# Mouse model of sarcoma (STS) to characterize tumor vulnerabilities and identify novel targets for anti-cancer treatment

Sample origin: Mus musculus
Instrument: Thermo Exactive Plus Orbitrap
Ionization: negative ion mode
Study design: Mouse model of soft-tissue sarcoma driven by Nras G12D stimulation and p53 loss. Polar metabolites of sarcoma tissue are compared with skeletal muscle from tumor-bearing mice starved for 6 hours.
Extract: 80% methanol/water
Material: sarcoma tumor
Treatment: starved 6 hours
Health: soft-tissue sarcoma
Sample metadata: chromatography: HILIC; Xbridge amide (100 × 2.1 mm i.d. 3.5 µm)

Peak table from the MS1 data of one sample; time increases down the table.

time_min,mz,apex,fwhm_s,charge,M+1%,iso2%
2.52,167.021,2.2e5,12,-,-,-
2.52,240.000,8.9e4,20,-,-,-
2.52,140.986,6.6e4,12,-,-,-
2.52,223.039,5.3e4,14,-,-,-
2.52,180.034,5.0e4,15,-,-,-
2.52,398.320,4.7e4,8,1,24,-
2.52,727.531,4.7e4,13,1,58,-
2.52,714.304,3.8e4,15,-,-,-
2.52,167.017,3.6e4,11,-,-,-
2.52,95.976,3.5e4,19,-,-,-
2.52,166.011,3.3e4,5,-,-,-
2.52,749.528,3.1e4,6,-,-,-
2.52,203.989,2.9e4,14,-,-,-
2.52,111.020,2.7e4,6,-,-,-
2.52,557.457,2.4e4,7,-,-,-
2.52,716.302,1.1e4,15,-,-,-
2.52,132.049,1.0e4,13,-,-,-
2.52,337.311,9.9e3,10,-,-,-
2.52,281.051,8.7e3,12,-,-,-
2.52,197.973,7.9e3,7,-,-,-
2.54,197.032,1.5e5,22,-,-,-
2.54,212.023,3.5e4,18,-,-,-
2.54,146.028,3.1e4,12,-,-,-
2.54,160.911,2.9e4,15,-,-,-
2.54,216.981,2.7e4,9,-,-,-
2.54,140.002,2.6e4,11,-,-,-
2.54,347.273,2.0e4,6,-,-,-
2.54,119.976,2.0e4,12,-,-,-
2.56,135.945,6.7e4,18,-,-,-
2.56,126.998,6.3e4,18,-,-,-
2.56,83.025,5.1e4,15,-,-,-
2.56,160.062,4.0e4,17,-,-,-
2.56,295.067,3.3e4,8,-,-,-
2.56,211.001,2.6e4,8,-,-,-
2.56,248.973,2.2e4,15,-,-,-
2.56,191.108,1.0e4,6,-,-,-
2.56,686.273,8.0e3,6,-,-,-
2.58,112.955,8.0e4,21,-,-,-
2.58,83.014,2.3e4,7,-,-,-
2.60,137.941,2.9e4,14,-,-,-
2.60,126.996,2.0e4,20,-,-,-
2.60,479.224,1.8e4,6,-,-,-
2.60,123.979,1.5e4,15,-,-,-
2.62,372.304,2.2e5,9,1,24,35
2.62,132.868,1.3e5,8,-,-,-
2.62,487.367,9.3e4,8,1,35,36
2.62,134.865,7.0e4,7,-,-,-
2.62,123.020,2.2e4,17,-,-,-
2.62,888.627,1.7e4,8,-,-,-
2.62,138.020,1.5e4,30,-,-,-
2.62,221.800,1.4e4,14,-,-,-
2.64,773.538,1.9e5,6,1,43,-
2.64,126.905,1.6e5,18,-,-,-
2.64,181.000,1.1e5,15,-,-,-
2.64,116.934,1.0e5,19,-,-,-
2.64,775.552,9.0e4,5,-,-,-
2.64,130.993,1.3e4,18,-,-,-
2.64,111.000,1.2e4,5,-,-,-
2.66,161.009,2.3e5,5,-,-,-
2.66,235.997,1.7e5,4,-,-,-
2.66,225.994,1.4e5,4,-,-,-
2.66,80.965,6.5e4,20,-,-,-
2.66,226.012,6.4e4,5,-,-,-
2.66,147.030,5.3e4,5,-,-,-
2.66,248.080,2.8e4,8,-,-,-
2.66,125.900,2.2e4,6,-,-,-
2.66,109.004,2.2e4,19,-,-,-
2.68,87.045,3.4e5,3,-,-,-
2.68,137.987,3.3e5,6,-,-,-
2.68,85.029,2.6e5,6,-,-,-
2.68,861.555,2.4e5,5,1,50,14
2.68,496.297,2.3e5,6,1,35,43
2.68,115.004,2.1e5,5,-,-,-
2.68,259.023,1.7e5,11,-,-,-
2.68,881.523,1.3e5,5,1,60,-
2.68,83.014,1.3e5,6,-,-,-
2.68,833.521,9.9e4,6,-,-,-
2.68,191.020,8.5e4,11,-,-,-
2.68,175.025,8.0e4,5,-,-,-
2.68,200.020,7.6e4,5,-,-,-
2.68,127.004,7.5e4,6,-,-,-
2.68,127.999,7.3e4,5,-,-,-
2.68,137.024,7.0e4,5,-,-,-
2.68,528.273,6.6e4,5,-,-,-
2.68,131.071,6.5e4,6,-,-,-
2.68,261.020,5.6e4,9,-,-,-
2.68,115.040,5.5e4,14,-,-,-
2.68,869.559,4.5e4,5,-,-,-
2.68,157.014,4.4e4,3,-,-,-
2.68,104.018,4.4e4,5,-,-,-
2.68,143.035,3.9e4,7,-,-,-
2.68,327.182,2.4e4,5,-,-,-
2.68,277.007,2.3e4,5,-,-,-
2.68,782.501,1.9e4,6,-,-,-
2.68,204.066,1.9e4,6,-,-,-
2.68,118.059,1.5e4,5,-,-,-
2.69,101.024,3.5e5,32,-,-,-
2.69,279.233,3.2e5,7,-,-,-
2.69,112.052,2.7e5,55,-,-,-
2.69,786.533,2.6e5,6,1,48,-
2.69,135.990,2.6e5,8,-,-,-
2.69,134.074,2.4e5,5,-,-,-
2.69,810.532,2.2e5,6,1,52,-
2.69,470.281,1.9e5,5,1,29,61
2.69,788.548,1.7e5,6,1,39,9
2.69,494.280,1.6e5,5,-,-,-
2.69,806.501,1.6e5,5,1,50,-
2.69,253.217,1.5e5,4,-,-,-
2.69,178.051,1.5e5,7,-,-,-
2.69,460.320,1.4e5,5,1,28,-
2.69,103.004,1.3e5,14,-,-,-
2.69,434.305,1.3e5,5,-,-,-
2.69,192.067,1.2e5,5,-,-,-
2.69,458.304,1.2e5,5,-,-,-
2.69,178.064,1.1e5,5,-,-,-
2.69,552.272,1.1e5,5,-,-,-
2.69,181.051,8.5e4,11,-,-,-
2.69,808.514,8.3e4,6,1,32,-
2.69,496.278,7.5e4,5,-,-,-
2.69,832.515,7.2e4,5,-,-,-
2.69,115.076,6.9e4,35,-,-,-
2.69,158.061,6.5e4,8,-,-,-
2.69,136.071,6.4e4,5,-,-,-
2.69,396.349,5.9e4,9,-,-,-
2.69,460.302,5.8e4,5,-,-,-
2.69,432.289,5.3e4,5,-,-,-
2.69,758.502,5.3e4,5,-,-,-
2.69,760.517,5.1e4,6,-,-,-
2.69,498.312,4.7e4,5,-,-,-
2.69,180.061,4.4e4,5,-,-,-
2.69,436.301,4.2e4,5,-,-,-
2.69,131.035,4.1e4,9,-,-,-
2.69,470.263,3.5e4,5,-,-,-
2.69,172.098,3.0e4,8,-,-,-
2.69,202.108,1.5e4,6,-,-,-
2.69,135.045,1.4e4,5,-,-,-
2.71,621.337,4.3e4,7,-,-,-
2.71,409.236,4.3e4,5,-,-,-
2.71,205.160,4.1e4,8,-,-,-
2.71,462.336,3.2e4,5,-,-,-
2.71,144.045,2.8e4,11,-,-,-
2.71,199.076,2.2e4,6,-,-,-
2.71,437.267,1.2e4,9,-,-,-
2.71,113.024,1.2e4,9,-,-,-
2.73,227.202,1.5e5,8,1,18,-
2.73,442.250,6.1e4,5,-,-,-
2.73,406.274,5.0e4,5,-,-,-
2.73,386.328,3.1e4,6,-,-,-
2.73,197.808,2.6e4,15,-,-,-
2.73,628.364,2.0e4,5,-,-,-
2.75,602.302,3.3e5,8,1,33,29
2.75,134.895,2.1e5,20,-,-,-
2.75,524.299,1.1e5,8,1,24,-
2.75,626.348,1.0e5,11,1,33,-
2.75,144.870,8.8e4,7,-,-,-
2.75,130.889,7.2e4,8,-,-,-
2.75,125.036,6.8e4,6,-,-,-
2.75,158.082,6.2e4,9,-,-,-
2.75,70.946,6.0e4,11,-,-,-
2.75,619.291,6.0e4,6,1,42,-
2.75,128.892,5.9e4,8,-,-,-
2.75,96.960,4.2e4,19,-,-,-
2.75,444.247,3.8e4,5,-,-,-
2.75,404.257,3.7e4,4,-,-,-
2.75,142.973,3.6e4,7,-,-,-
2.75,140.976,3.4e4,7,-,-,-
2.75,190.054,3.3e4,7,-,-,-
2.75,129.092,2.8e4,17,-,-,-
2.75,135.895,2.7e4,12,-,-,-
2.75,176.039,2.7e4,8,-,-,-
2.75,277.156,2.5e4,6,-,-,-
2.75,148.864,2.4e4,6,-,-,-
2.75,89.135,2.4e4,8,-,-,-
2.75,167.035,2.3e4,10,-,-,-
2.75,188.045,2.2e4,18,-,-,-
2.75,74.025,1.2e4,11,-,-,-
2.75,193.979,1.1e4,5,-,-,-
2.77,332.059,1.3e5,6,-,-,-
2.77,602.346,1.2e5,11,1,41,-
2.77,225.186,1.0e5,6,-,-,-
2.77,89.042,9.2e4,9,-,-,-
2.77,580.320,6.2e4,6,-,-,-
2.77,146.867,5.9e4,10,-,-,-
2.77,75.009,4.9e4,13,-,-,-
2.77,334.056,4.1e4,5,-,-,-
2.77,132.886,3.8e4,7,-,-,-
2.77,604.361,3.0e4,5,-,-,-
2.77,74.033,2.9e4,5,-,-,-
2.77,114.056,2.8e4,12,-,-,-
2.77,211.001,2.7e4,6,-,-,-
2.77,78.959,2.5e4,5,-,-,-
2.77,267.081,2.5e4,6,-,-,-
2.77,201.113,2.3e4,12,-,-,-
2.79,514.307,9.7e4,6,1,25,-
2.79,528.309,7.6e4,5,1,18,-
2.79,506.323,5.2e4,4,-,-,-
2.79,168.999,4.7e4,8,-,-,-
2.79,96.970,4.6e4,11,-,-,-
2.79,298.990,4.5e4,8,-,-,-
2.79,263.059,3.9e4,11,-,-,-
2.79,146.025,3.6e4,18,-,-,-
2.79,559.318,3.6e4,5,-,-,-
2.79,538.351,3.3e4,7,-,-,-
2.79,223.170,3.2e4,6,-,-,-
2.79,180.016,2.9e4,5,-,-,-
2.79,174.023,2.9e4,7,-,-,-
2.79,160.842,2.8e4,8,-,-,-
2.79,258.056,1.2e4,8,-,-,-
2.79,166.984,1.1e4,11,-,-,-
2.81,599.320,1.9e5,12,-,-,-
2.81,137.036,9.6e4,14,-,-,-
2.81,283.082,9.0e4,11,-,-,-
2.81,526.294,7.6e4,7,-,-,-
2.85,500.278,3.1e5,7,1,36,-
2.85,504.309,4.6e4,6,-,-,-
2.85,198.924,1.3e4,12,-,-,-
2.85,522.283,1.2e4,10,-,-,-
2.85,71.015,1.2e4,8,-,-,-
2.87,293.033,2.1e5,13,-,-,-
2.87,460.283,1.3e5,6,1,27,-
2.87,199.038,6.6e4,15,-,-,-
2.87,136.892,6.5e4,18,-,-,-
2.87,209.024,6.3e4,22,-,-,-
2.87,450.299,5.9e4,7,-,-,-
2.87,223.039,4.9e4,12,-,-,-
2.87,269.067,4.1e4,7,-,-,-
2.87,182.947,3.8e4,5,-,-,-
2.87,261.055,1.7e4,15,-,-,-
2.89,508.340,1.7e5,7,1,26,-
2.89,134.047,1.0e5,18,-,-,-
2.89,199.170,9.4e4,7,-,-,-
2.89,600.324,6.7e4,10,-,-,-
2.89,165.041,2.0e4,13,-,-,-
2.89,87.010,1.8e4,14,-,-,-
2.89,241.217,1.6e4,12,-,-,-
2.91,89.033,3.7e5,6,-,-,-
2.91,89.041,1.3e5,33,-,-,-
2.91,89.040,1.1e5,18,-,-,-
2.91,544.316,6.2e4,6,-,-,-
2.91,146.046,1.6e4,13,-,-,-
2.93,277.060,2.1e5,8,-,-,-
2.93,610.375,1.9e5,9,1,32,-
2.93,476.278,1.6e5,6,-,-,-
2.93,89.005,1.2e5,11,-,-,-
2.93,279.057,9.4e4,6,-,-,-
2.93,568.363,9.4e4,7,-,-,-
2.93,254.080,5.2e4,6,-,-,-
2.93,89.000,5.0e4,17,-,-,-
2.93,148.980,4.8e4,9,-,-,-
2.93,104.043,4.4e4,20,-,-,-
2.93,155.002,4.1e4,9,-,-,-
2.93,174.013,3.6e4,7,-,-,-
2.95,89.043,1.5e5,15,-,-,-
2.95,146.983,1.4e5,15,-,-,-
2.97,301.104,4.4e4,9,-,-,-
2.97,598.372,3.9e4,7,-,-,-
2.97,119.017,2.2e4,17,-,-,-
2.99,608.357,2.7e5,9,1,30,-
2.99,241.083,2.5e5,9,-,-,-
2.99,596.393,7.7e4,7,-,-,-
2.99,540.329,6.6e4,6,-,-,-
3.01,331.115,9.9e4,7,-,-,-
3.01,552.329,9.8e4,5,-,-,-
3.01,179.056,9.1e4,30,-,-,-
3.01,566.383,5.1e4,6,-,-,-
3.03,478.294,3.5e5,8,1,27,-
3.03,89.006,1.9e5,23,-,-,-
3.03,582.342,9.1e4,6,-,-,-
3.07,570.378,1.6e5,10,1,37,-
3.07,87.045,7.3e4,11,-,-,-
3.09,540.366,9.8e4,7,-,-,-
3.09,466.294,2.2e4,6,-,-,-
3.11,217.003,2.9e4,22,-,-,-
3.13,92.032,1.0e5,36,-,-,-
3.13,295.067,4.3e4,26,-,-,-
3.13,256.134,1.9e4,7,-,-,-
3.15,307.035,9.3e4,19,-,-,-
3.15,127.040,6.6e4,16,-,-,-
3.15,293.033,2.3e4,18,-,-,-
3.17,291.057,1.0e5,19,-,-,-
3.19,438.299,1.1e5,9,-,-,-
3.19,683.419,4.3e4,29,-,-,-
3.22,217.012,1.8e5,22,-,-,-
3.22,112.012,4.8e4,6,-,-,-
3.22,339.327,2.9e4,12,-,-,-
3.24,243.171,9.2e4,18,-,-,-
3.24,126.905,8.8e4,44,-,-,-
3.24,134.895,7.8e4,22,-,-,-
3.24,125.929,5.2e4,14,-,-,-
3.24,72.017,4.6e4,16,-,-,-
3.24,293.151,2.3e4,7,-,-,-
3.24,253.050,2.0e4,9,-,-,-
3.26,227.067,1.2e5,15,-,-,-
3.26,133.050,8.8e4,14,-,-,-
3.26,352.089,3.3e4,11,-,-,-
3.26,146.082,2.9e4,8,-,-,-
3.28,202.041,1.5e5,23,1,19,-
3.28,155.010,8.2e4,7,-,-,-
3.28,317.099,7.4e4,12,-,-,-
3.28,188.093,2.6e4,42,-,-,-
3.31,137.036,3.1e5,16,-,-,-
3.31,116.035,2.0e5,13,-,-,-
3.31,140.002,8.6e4,16,-,-,-
3.31,95.976,7.4e4,32,-,-,-
3.31,229.000,6.2e4,21,-,-,-
3.31,103.004,5.3e4,34,-,-,-
3.33,892.575,1.6e5,17,1,62,-
3.33,392.120,7.9e4,19,-,-,-
3.33,171.066,6.0e4,11,-,-,-
3.35,229.033,1.7e5,17,-,-,-
3.35,122.976,1.7e5,33,-,-,-
3.35,186.046,1.5e5,24,-,-,-
3.35,180.034,6.0e4,7,-,-,-
3.37,89.038,1.0e5,5,-,-,-
3.37,124.007,7.9e4,16,-,-,-
3.37,789.579,6.8e4,16,1,58,-
3.37,115.921,3.6e4,15,-,-,-
3.37,206.046,1.6e4,11,-,-,-
3.39,347.026,2.7e5,15,1,19,-
3.39,208.986,2.6e5,20,-,-,-
3.39,89.007,1.9e5,5,-,-,-
3.39,89.043,1.5e5,7,-,-,-
3.39,167.013,1.4e5,11,-,-,-
3.39,117.015,1.2e5,11,-,-,-
3.39,116.929,1.0e5,30,-,-,-
3.39,135.029,1.0e5,7,-,-,-
3.39,868.575,5.5e4,11,-,-,-
3.39,285.023,5.4e4,20,-,-,-
3.39,338.073,5.1e4,18,-,-,-
3.39,760.496,5.0e4,17,-,-,-
3.39,311.062,4.1e4,12,-,-,-
3.42,191.020,3.5e5,25,-,-,-
3.42,83.014,3.1e5,11,1,8,-
3.42,124.988,2.3e5,19,-,-,-
3.42,171.027,1.5e5,39,-,-,-
3.42,320.063,8.1e4,19,-,-,-
3.42,365.037,7.0e4,16,-,-,-
3.44,210.983,8.5e4,15,-,-,-
3.44,96.993,5.1e4,19,-,-,-
3.44,211.022,4.5e4,12,-,-,-
3.44,383.047,1.6e4,9,-,-,-
3.46,236.005,4.0e4,13,-,-,-
3.46,410.130,3.9e4,24,-,-,-
3.46,127.004,3.7e4,16,-,-,-
3.46,155.001,3.6e4,13,-,-,-
3.46,869.578,2.8e4,7,-,-,-
3.46,86.033,2.6e4,21,-,-,-
3.46,190.072,2.6e4,9,-,-,-
3.46,894.582,2.4e4,9,-,-,-
3.46,293.151,2.3e4,9,-,-,-
3.46,761.499,2.3e4,22,-,-,-
3.46,241.033,1.4e4,8,-,-,-
3.48,254.015,1.8e5,17,-,-,-
3.48,201.026,5.5e4,22,-,-,-
3.48,140.986,4.1e4,7,-,-,-
3.48,391.065,3.0e4,10,-,-,-
3.48,115.021,2.6e4,9,-,-,-
3.48,183.016,1.9e4,9,-,-,-
3.48,209.989,1.9e4,9,-,-,-
3.48,199.076,1.0e4,22,-,-,-
3.50,862.566,2.9e5,20,1,52,-
3.50,786.511,2.3e5,25,1,54,16
3.50,130.051,1.8e5,38,-,-,-
3.50,759.570,1.3e5,14,1,59,-
3.50,237.091,5.6e4,12,-,-,-
3.50,812.548,4.3e4,21,1,49,-
3.50,115.040,3.8e4,28,-,-,-
3.50,287.039,3.2e4,14,-,-,-
3.50,240.049,2.0e4,9,-,-,-
3.50,150.002,1.9e4,21,-,-,-
3.50,733.552,1.8e4,14,-,-,-
3.50,836.551,1.7e4,16,-,-,-
3.50,158.912,1.7e4,9,-,-,-
3.50,684.423,1.6e4,5,-,-,-
3.53,229.156,1.1e5,12,-,-,-
3.53,208.028,1.4e4,5,-,-,-
3.55,93.046,2.4e5,18,-,-,-
3.55,89.022,1.9e5,10,-,-,-
3.55,117.011,2.1e4,8,-,-,-
3.55,279.135,1.5e4,10,-,-,-
3.55,201.088,1.2e4,12,-,-,-
3.55,161.009,1.1e4,13,-,-,-
3.57,888.580,3.2e5,23,1,55,-
3.57,212.023,2.3e5,12,-,-,-
3.57,187.097,1.9e5,21,-,-,-
3.57,114.936,8.9e4,18,-,-,-
3.57,217.003,4.0e4,13,-,-,-
3.57,272.046,3.3e4,20,-,-,-
3.57,711.321,1.6e4,5,-,-,-
3.57,100.004,1.5e4,30,-,-,-
3.57,233.030,1.3e4,22,-,-,-
3.57,304.098,1.3e4,16,-,-,-
3.57,364.053,1.1e4,13,-,-,-
3.57,305.018,9.5e3,8,-,-,-
3.59,102.020,2.2e5,6,-,-,-
3.59,273.042,1.4e5,20,-,-,-
3.59,74.025,9.8e4,24,-,-,-
3.59,140.986,3.6e4,10,-,-,-
3.59,205.160,2.4e4,15,-,-,-
3.59,146.018,2.2e4,22,-,-,-
